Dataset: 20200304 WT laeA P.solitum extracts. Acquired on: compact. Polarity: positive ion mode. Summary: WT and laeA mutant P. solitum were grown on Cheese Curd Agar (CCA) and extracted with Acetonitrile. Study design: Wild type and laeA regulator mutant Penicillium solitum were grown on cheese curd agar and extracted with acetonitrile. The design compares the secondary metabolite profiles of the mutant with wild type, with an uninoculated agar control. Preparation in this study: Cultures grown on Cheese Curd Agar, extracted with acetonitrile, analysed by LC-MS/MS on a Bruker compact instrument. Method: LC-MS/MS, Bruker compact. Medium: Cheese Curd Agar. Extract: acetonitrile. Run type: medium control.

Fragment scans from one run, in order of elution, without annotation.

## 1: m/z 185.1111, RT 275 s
97.9693 (999), 113.9630 (307), 126.9669 (171), 118.9430 (169), 100.9312 (157), 128.9389 (139), 98.9717 (105), 116.9704 (89), 115.9767 (75), 124.8963 (54)

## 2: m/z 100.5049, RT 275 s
95.9541 (999), 97.9381 (892)

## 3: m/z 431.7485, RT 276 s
129.1016 (999), 375.2099 (590), 389.1840 (350), 248.1640 (304), 226.1160 (281), 376.2105 (249), 120.0671 (247), 263.1412 (219), 375.7136 (219), 102.0540 (171)

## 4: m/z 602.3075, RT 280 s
244.0932 (999), 358.1339 (698), 228.1290 (302), 200.1376 (255), 216.0983 (239), 183.1141 (181), 359.1282 (172), 102.0586 (171), 324.0791 (139), 385.1857 (132)

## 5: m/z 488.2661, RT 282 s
244.0904 (999), 226.0799 (791), 229.1558 (644), 102.0564 (442), 245.1831 (404), 294.1457 (280), 181.0581 (257), 200.1348 (236), 216.0973 (229), 235.1419 (214)

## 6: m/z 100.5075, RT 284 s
98.9647 (999), 98.9847 (940), 95.9522 (735), 96.9615 (495)

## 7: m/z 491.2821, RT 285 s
229.1534 (999), 136.0753 (247), 230.1712 (165), 235.1497 (142), 324.9076 (109), 211.1505 (73), 263.1386 (73), 179.0782 (71), 214.1570 (70), 304.8154 (70)

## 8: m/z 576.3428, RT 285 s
251.1478 (999), 183.1482 (505), 211.1447 (468), 223.1552 (389), 110.0748 (382), 136.0773 (329), 116.0717 (198), 275.1009 (170), 326.2111 (170), 181.0982 (130)

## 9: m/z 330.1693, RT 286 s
190.8721 (999), 172.8617 (527), 200.8688 (519), 208.8812 (477), 218.8708 (216), 156.8683 (206), 246.8638 (193), 226.8913 (187), 228.8822 (144), 236.8758 (137)

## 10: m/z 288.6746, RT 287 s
110.0725 (999), 115.9584 (409), 178.1304 (285), 116.0700 (233), 113.9654 (145), 133.9679 (111), 172.8555 (102), 190.8655 (102), 224.1651 (83), 200.8656 (82)

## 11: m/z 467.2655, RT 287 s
375.2101 (999), 157.1329 (737), 185.1281 (411), 129.1020 (334), 375.7175 (284), 389.1836 (277), 213.1272 (231), 226.1220 (203), 248.1642 (185), 324.6903 (150)

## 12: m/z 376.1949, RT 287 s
263.1429 (999), 197.1265 (801), 110.0702 (335), 120.0806 (246), 225.1218 (202), 296.1746 (196), 217.1359 (192), 129.1080 (184), 215.1355 (180), 337.1993 (178)

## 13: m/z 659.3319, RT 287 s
245.1154 (999), 217.1344 (234), 268.1672 (207), 489.2274 (101), 316.1835 (96), 246.1178 (75), 437.7474 (75), 246.1548 (71), 528.7902 (55), 169.0982 (52)

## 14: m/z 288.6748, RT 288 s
110.0709 (999), 115.9592 (395), 178.1340 (218), 223.1520 (189), 116.0682 (129), 190.8743 (122), 251.1429 (102), 131.9729 (94), 123.0618 (84), 224.1485 (84)

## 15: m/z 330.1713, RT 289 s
190.8712 (999), 172.8604 (509), 200.8708 (498), 226.8909 (420), 208.8816 (407), 202.8705 (343), 218.8731 (201), 264.8680 (154), 268.8861 (144), 246.8639 (140)

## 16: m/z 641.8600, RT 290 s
244.1276 (999), 245.1304 (368), 173.1292 (137), 147.0856 (112), 201.1264 (82), 285.1940 (61), 630.3821 (58), 624.4192 (57), 556.4754 (54), 515.1048 (53)

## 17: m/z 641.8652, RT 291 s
244.1308 (999), 302.1393 (144), 173.1237 (101), 245.1340 (85), 147.0762 (71), 227.1077 (65), 155.0777 (53), 288.1543 (52), 486.6962 (50), 246.1455 (50)

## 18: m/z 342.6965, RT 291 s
243.1348 (999), 215.1353 (599), 213.0902 (430), 230.1109 (222), 185.1675 (164), 216.1526 (149), 244.1312 (133), 189.0338 (125), 133.0845 (124), 149.9376 (124)

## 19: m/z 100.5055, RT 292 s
95.9537 (999), 98.9596 (800), 97.9359 (630), 98.9867 (486), 96.0117 (424)

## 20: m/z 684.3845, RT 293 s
243.1310 (999), 230.1102 (643), 356.2172 (531), 357.2160 (160), 185.1778 (114), 231.1140 (100), 244.1378 (97), 455.2876 (97), 555.9170 (75), 677.2064 (71)

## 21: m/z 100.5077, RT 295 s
98.9654 (999), 97.9820 (927), 98.9849 (886), 95.9511 (795)

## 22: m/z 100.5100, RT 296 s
97.9293 (999), 98.9844 (553)

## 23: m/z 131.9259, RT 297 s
113.9631 (999), 97.0075 (602), 115.9631 (517), 122.9636 (286), 106.0122 (189), 124.9644 (183), 117.9596 (165), 105.0151 (153), 104.0144 (134), 116.9734 (134)

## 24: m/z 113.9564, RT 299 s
98.0078 (999), 107.0102 (847), 98.9980 (711), 100.9390 (441), 112.1153 (409), 96.0800 (375), 108.9573 (347), 109.9415 (302), 100.9558 (274), 103.9451 (253)

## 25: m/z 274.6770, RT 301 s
253.1649 (999), 175.1191 (297), 113.9640 (273), 273.1716 (205), 161.9576 (201), 185.1037 (190), 113.0761 (179), 217.8667 (179), 112.0874 (154), 120.0777 (154)

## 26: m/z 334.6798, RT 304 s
201.1226 (999), 212.1065 (542), 229.1523 (373), 184.1095 (146), 195.0766 (140), 167.0793 (129), 129.1045 (118), 219.9649 (107), 202.1218 (97), 211.8996 (96)

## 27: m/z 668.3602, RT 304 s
229.1551 (999), 212.1025 (503), 440.2480 (226), 201.1237 (142), 213.1039 (115), 441.2639 (107), 230.1576 (97), 326.1657 (90), 125.0691 (81), 229.2095 (81)

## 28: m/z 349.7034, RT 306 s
132.1023 (999), 226.1185 (892), 115.0844 (518), 339.2035 (438), 211.1472 (283), 321.1952 (276), 101.0697 (242), 340.2104 (230), 126.0594 (201), 102.0557 (198)

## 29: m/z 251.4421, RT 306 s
115.9595 (999), 133.9707 (260), 110.0738 (231), 113.9658 (217), 127.9821 (161), 129.1036 (129), 201.0014 (119), 96.0573 (116), 191.0130 (116), 116.9611 (114)

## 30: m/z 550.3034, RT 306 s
326.2088 (999), 201.1260 (246), 229.1140 (239), 102.0562 (166), 202.1312 (132), 115.9567 (126), 445.7487 (123), 128.9529 (118), 233.0146 (116), 499.0521 (116)

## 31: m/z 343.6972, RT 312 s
229.1500 (999), 197.1083 (737), 214.1287 (525), 235.8658 (431), 112.0862 (389), 191.1757 (389), 156.1111 (370), 215.1284 (356), 170.0308 (347), 259.0998 (347)

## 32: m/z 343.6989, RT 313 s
214.1301 (999), 229.1527 (687), 169.1066 (513), 112.0849 (405), 142.1194 (297), 284.9353 (256), 120.0855 (252), 237.0221 (249), 240.9620 (249), 187.1380 (238)

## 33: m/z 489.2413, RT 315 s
166.0862 (999), 403.1835 (824), 237.1267 (463), 293.1594 (333), 315.6659 (305), 101.0733 (295), 251.1096 (240), 438.8137 (225), 352.1472 (215), 120.0786 (213)

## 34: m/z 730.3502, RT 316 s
244.1650 (999), 730.3494 (302), 217.1364 (229), 245.1694 (212), 226.1509 (140), 340.1334 (126), 489.2786 (116), 147.1167 (110), 488.3005 (76), 129.0981 (73)

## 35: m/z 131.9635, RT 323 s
97.0084 (999), 98.0044 (702), 113.9647 (541), 96.0080 (489), 115.9633 (438), 126.9677 (406), 106.0170 (246), 124.9650 (241), 121.9668 (210), 116.9737 (205)

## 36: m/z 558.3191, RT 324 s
360.1895 (999), 263.1357 (678), 361.1907 (380), 264.1439 (221), 388.8330 (92), 195.1146 (85), 345.3408 (71), 370.9624 (71), 213.1171 (70), 292.1382 (67)

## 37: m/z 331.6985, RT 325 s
322.1859 (999), 288.2025 (785), 141.1011 (544), 253.1684 (477), 166.0854 (469), 120.0794 (385), 200.1373 (349), 155.1168 (339), 305.1620 (332), 323.1956 (224)

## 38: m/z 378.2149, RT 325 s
143.1167 (999), 226.1176 (742), 355.1630 (660), 132.1017 (368), 115.0876 (203), 356.1571 (131), 198.1283 (130), 258.1085 (114), 241.0883 (106), 338.1264 (98)

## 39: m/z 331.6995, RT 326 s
322.1892 (999), 288.2023 (986), 166.0867 (784), 305.1573 (715), 120.0810 (508), 175.1160 (504), 141.1017 (495), 323.1913 (468), 155.1153 (438), 200.1393 (419)

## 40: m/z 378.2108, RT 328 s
143.1184 (999), 355.1597 (978), 226.1159 (536), 132.1036 (451), 258.1089 (245), 339.1691 (215), 226.1413 (204), 198.1255 (189), 133.1033 (165), 131.9303 (152)

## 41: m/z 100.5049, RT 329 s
98.9844 (999)

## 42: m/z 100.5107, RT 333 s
96.0072 (999)

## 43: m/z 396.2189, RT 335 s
322.1874 (999), 294.1446 (502), 102.0556 (393), 120.0797 (304), 226.0820 (244), 288.2048 (214), 323.1904 (204), 244.0926 (178), 199.0704 (172), 253.1610 (165)

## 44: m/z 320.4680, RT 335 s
254.8443 (999), 236.8334 (980), 120.0817 (395), 272.8665 (359), 270.0117 (285), 197.9559 (245), 274.8479 (233), 238.8296 (209), 112.0949 (200), 288.2015 (193)

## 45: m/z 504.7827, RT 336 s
230.1126 (999), 133.0634 (259), 429.3498 (167), 229.9537 (151), 359.1529 (151), 231.1104 (150), 251.1177 (148), 331.0634 (136), 103.0360 (128), 196.1387 (121)

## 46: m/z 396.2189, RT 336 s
322.1873 (999), 294.1427 (516), 102.0548 (414), 226.0818 (338), 305.1606 (260), 120.0796 (255), 181.0591 (203), 253.1656 (197), 323.1905 (191), 314.6753 (180)

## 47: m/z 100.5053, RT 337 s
97.9300 (999), 98.9849 (985), 98.9597 (690), 95.9528 (563)

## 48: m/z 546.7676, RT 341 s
188.0703 (999), 205.0946 (696), 388.1776 (335), 415.2330 (318), 159.0904 (302), 206.1018 (187), 211.1404 (166), 189.0885 (144), 183.1446 (125), 379.1754 (120)

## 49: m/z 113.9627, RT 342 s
98.0070 (999), 113.9630 (342), 100.9433 (300), 97.9680 (270), 96.0124 (239), 108.9602 (239), 96.0823 (222), 107.0111 (197), 105.0155 (172), 97.0095 (150)

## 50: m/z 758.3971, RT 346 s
344.1800 (999), 227.1017 (317), 345.1846 (297), 245.1253 (246), 268.1624 (192), 217.1318 (171), 588.3178 (163), 588.2917 (156), 199.1044 (138), 491.2463 (130)

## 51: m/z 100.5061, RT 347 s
98.9610 (999), 98.9842 (758), 98.0585 (418)

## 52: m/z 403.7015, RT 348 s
120.0802 (999), 245.1223 (708), 219.1497 (378), 247.1458 (210), 111.0949 (179), 217.1308 (179), 296.1479 (174), 316.1708 (172), 219.1885 (164), 316.8906 (164)

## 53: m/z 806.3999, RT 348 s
245.1136 (999), 489.2345 (328), 217.1316 (197), 246.1164 (141), 316.1622 (97), 415.2305 (90), 392.1763 (88), 219.1572 (87), 247.1504 (85), 560.2853 (81)

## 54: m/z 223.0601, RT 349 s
97.9682 (999), 113.9629 (372), 190.9989 (270), 116.9706 (188), 209.0180 (137), 126.9689 (98), 95.9723 (86), 128.9357 (86), 131.9736 (72), 98.9688 (68)

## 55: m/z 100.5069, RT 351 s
98.9840 (999), 98.9627 (983), 94.9498 (661)

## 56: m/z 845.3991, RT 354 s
845.4053 (999), 415.2354 (839), 211.1492 (302), 183.1469 (279), 743.3723 (251), 416.2344 (219), 205.1011 (129), 268.1766 (129), 836.8854 (119), 743.8756 (118)

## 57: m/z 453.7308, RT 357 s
217.0806 (999), 102.0565 (564), 435.2707 (450), 245.0801 (431), 199.0712 (411), 322.1866 (366), 166.0940 (253), 323.1852 (171), 436.2603 (167), 359.1369 (149)

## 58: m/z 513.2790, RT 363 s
245.1141 (999), 171.1469 (344), 455.2604 (190), 405.7233 (165), 185.1642 (162), 246.1167 (145), 213.1583 (112), 456.2630 (101), 455.2900 (100), 318.1732 (97)

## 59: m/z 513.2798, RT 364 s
245.1136 (999), 199.1423 (208), 171.1497 (204), 246.1162 (184), 455.2647 (120), 342.1699 (83), 472.2946 (64), 318.1733 (51), 453.2130 (51), 456.2511 (49)

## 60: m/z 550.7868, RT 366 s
230.1127 (999), 365.2161 (198), 337.2219 (130), 235.1445 (123), 231.1155 (122), 132.1025 (102), 213.0830 (74), 389.2528 (72), 245.1249 (69), 213.1059 (66)

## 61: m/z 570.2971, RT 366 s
120.0799 (999), 219.1495 (510), 217.1346 (382), 473.2738 (379), 169.1347 (343), 169.0959 (328), 376.2161 (220), 129.1007 (217), 199.1076 (214), 247.1449 (213)

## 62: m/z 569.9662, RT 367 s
247.1418 (999), 219.1474 (874), 120.0795 (359), 318.1833 (356), 487.9226 (325), 569.9689 (208), 473.2758 (164), 488.2598 (149), 169.1311 (132), 473.3017 (112)

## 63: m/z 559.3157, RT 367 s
185.1635 (999), 213.1595 (563), 244.1259 (429), 244.0934 (379), 322.1821 (302), 228.1392 (292), 136.0722 (259), 360.2132 (242), 471.2294 (204), 536.2341 (168)

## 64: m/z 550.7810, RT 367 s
230.1133 (999), 365.2125 (202), 263.1357 (197), 365.2327 (183), 122.0765 (110), 337.2335 (106), 235.1482 (100), 168.0114 (96), 212.0964 (96), 136.0785 (92)

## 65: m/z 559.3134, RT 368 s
185.1637 (999), 213.1590 (537), 435.2696 (140), 186.1677 (135), 322.1948 (115), 548.3597 (103), 327.2105 (88), 453.2384 (86), 244.0950 (86), 214.1628 (85)

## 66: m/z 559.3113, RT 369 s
185.1640 (999), 213.1574 (767), 322.1943 (133), 244.1281 (126), 435.2914 (115), 509.7951 (102), 186.1707 (95), 476.7768 (86), 510.7853 (82), 473.9465 (72)

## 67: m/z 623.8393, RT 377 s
201.1245 (999), 229.1129 (574), 622.0327 (499), 322.1870 (293), 230.1178 (226), 228.1425 (194), 183.1183 (170), 202.1274 (159), 435.2799 (155), 211.1071 (142)

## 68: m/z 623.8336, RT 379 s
229.1161 (999), 201.1226 (893), 622.0316 (351), 322.1904 (321), 211.1067 (207), 509.8086 (206), 435.2758 (196), 324.1846 (144), 228.1323 (144), 230.1181 (140)

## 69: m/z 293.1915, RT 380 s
115.9591 (999), 133.9707 (302), 117.9575 (120), 110.0749 (76), 224.9196 (64), 182.9146 (63), 149.0241 (59), 119.9534 (58), 132.9534 (57), 101.0539 (52)

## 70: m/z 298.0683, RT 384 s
183.0091 (999), 239.0361 (420), 201.0180 (390), 219.0111 (303), 97.0720 (283), 138.9821 (277), 139.0226 (224), 221.0548 (216), 237.0192 (212), 201.0426 (210)

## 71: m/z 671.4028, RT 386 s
473.2722 (999), 474.2776 (331), 376.2250 (281), 245.1310 (110), 342.1789 (93), 356.0750 (93), 120.0782 (87), 199.1453 (87), 360.1947 (82), 279.1829 (80)

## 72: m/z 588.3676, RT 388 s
245.1308 (999), 217.1315 (819), 211.1463 (553), 358.2131 (398), 183.1492 (336), 231.1698 (293), 441.3004 (293), 120.0824 (290), 324.2444 (206), 443.3138 (186)

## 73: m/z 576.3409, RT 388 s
404.7283 (999), 231.1714 (259), 405.2218 (215), 461.2789 (151), 478.3640 (123), 299.0614 (116), 517.8195 (116), 573.0464 (114), 485.4575 (111), 533.5666 (99)

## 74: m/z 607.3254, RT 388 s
230.1138 (999), 213.1591 (163), 337.2197 (134), 231.1167 (108), 365.2145 (104), 365.2342 (101), 594.3278 (70), 136.0770 (59), 408.1924 (55), 245.1337 (52)

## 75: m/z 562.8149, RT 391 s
344.1856 (999), 118.0860 (678), 199.1435 (542), 171.1493 (478), 199.1086 (364), 227.0999 (329), 292.1642 (316), 340.6902 (254), 245.1127 (233), 455.2751 (226)

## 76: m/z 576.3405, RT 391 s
404.7202 (999), 405.2265 (629), 231.1670 (553), 461.2699 (441), 447.2707 (344), 405.7201 (324), 447.7639 (246), 518.3051 (217), 390.7184 (195), 474.7408 (181)

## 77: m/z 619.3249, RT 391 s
219.1484 (999), 247.1457 (827), 496.2588 (329), 461.7533 (294), 248.1521 (274), 318.1803 (261), 460.7399 (257), 120.0812 (222), 217.1333 (215), 412.2227 (205)

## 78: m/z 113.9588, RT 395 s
98.0051 (999), 104.9624 (451), 99.9494 (404), 100.0066 (369), 96.0107 (332), 96.0816 (329), 100.9553 (325), 97.0096 (279), 107.0097 (257), 108.0281 (197)

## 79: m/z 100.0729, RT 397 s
97.9327 (999)

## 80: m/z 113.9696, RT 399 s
98.0068 (999), 107.0109 (349), 96.0070 (339), 98.9995 (251), 111.9629 (175), 95.9910 (173), 108.9597 (157), 100.9694 (120), 97.9715 (108), 97.0671 (104)

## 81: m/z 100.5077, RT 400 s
95.9532 (999), 98.9391 (770)

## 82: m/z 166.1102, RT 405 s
103.0538 (999), 129.0600 (715), 120.0815 (580), 157.0837 (500), 158.0968 (472), 115.0520 (467), 122.0546 (421), 130.0662 (342), 137.0677 (310), 113.9616 (296)

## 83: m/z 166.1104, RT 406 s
138.0779 (999), 120.0816 (572), 129.0634 (532), 122.0530 (367), 130.0662 (263), 157.0894 (238), 119.0759 (177), 117.0584 (171), 118.0650 (170), 138.1008 (161)

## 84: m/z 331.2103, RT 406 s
331.2151 (999), 190.8675 (319), 301.1653 (284), 208.8811 (269), 316.1942 (244), 172.8618 (193), 200.8686 (173), 302.1685 (173), 190.8911 (171), 202.8691 (166)

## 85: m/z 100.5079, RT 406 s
98.9618 (999), 95.9569 (930)

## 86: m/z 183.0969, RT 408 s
97.9691 (999), 113.9632 (234), 118.9424 (205), 100.9324 (179), 126.9648 (118), 128.9390 (106), 116.9779 (92), 99.9358 (58), 98.9611 (45), 115.9786 (44)

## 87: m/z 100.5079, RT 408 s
98.9811 (999), 95.9607 (719), 98.9378 (652)

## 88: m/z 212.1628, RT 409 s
131.9291 (999), 149.9409 (278), 108.9146 (128), 118.9124 (104), 149.0598 (82), 122.9296 (77), 113.9637 (70), 105.0297 (65), 121.0318 (59), 144.9154 (55)

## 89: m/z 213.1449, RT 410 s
131.9296 (999), 149.9417 (239), 133.9262 (191), 151.9407 (157), 129.9333 (122), 108.9157 (74), 97.0794 (66), 172.9215 (60), 202.9459 (56), 116.9663 (53)

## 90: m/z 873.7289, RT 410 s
415.2373 (999), 205.0954 (527), 416.2398 (445), 188.0698 (255), 183.1518 (230), 211.1444 (177), 318.1841 (137), 556.7825 (129), 598.7835 (119), 718.3392 (108)

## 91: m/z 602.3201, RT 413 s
120.0811 (999), 406.7014 (867), 371.1841 (826), 407.2083 (407), 101.0709 (281), 371.6785 (252), 245.1917 (240), 315.6668 (220), 372.6952 (156), 132.1009 (155)

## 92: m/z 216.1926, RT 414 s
131.9298 (999), 133.9273 (579), 149.9439 (182), 110.9114 (126), 151.9363 (104), 94.8992 (102), 150.9832 (96), 118.9082 (87), 113.9649 (84), 110.0678 (78)

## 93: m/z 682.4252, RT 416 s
510.8069 (999), 231.1674 (799), 441.3031 (610), 511.3109 (571), 567.3328 (497), 567.8361 (421), 213.1592 (410), 185.1604 (394), 517.8098 (334), 462.2689 (308)

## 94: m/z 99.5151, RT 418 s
97.9531 (999), 97.9907 (528), 95.9561 (365)

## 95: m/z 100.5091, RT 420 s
95.9511 (999), 98.9857 (689)

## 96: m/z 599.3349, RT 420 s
473.2869 (999), 474.2734 (369), 230.1049 (251), 342.1805 (243), 376.2170 (241), 314.1964 (231), 527.8577 (182), 245.1293 (174), 296.1994 (150), 279.1699 (146)

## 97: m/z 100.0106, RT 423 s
95.9540 (999), 97.9669 (915), 97.9954 (638)

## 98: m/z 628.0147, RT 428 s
231.1675 (999), 118.0844 (456), 513.5997 (272), 421.1722 (248), 232.1814 (237), 551.2946 (229), 513.9547 (186), 480.9312 (184), 530.4743 (170), 540.7265 (170)

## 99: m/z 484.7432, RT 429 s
421.1689 (999), 292.1315 (870), 295.1491 (793), 118.0857 (583), 136.0959 (579), 440.2275 (420), 98.0717 (382), 316.3353 (352), 455.2586 (317), 474.7305 (317)

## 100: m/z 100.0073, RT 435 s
95.9497 (999), 97.9335 (865), 97.9509 (403)
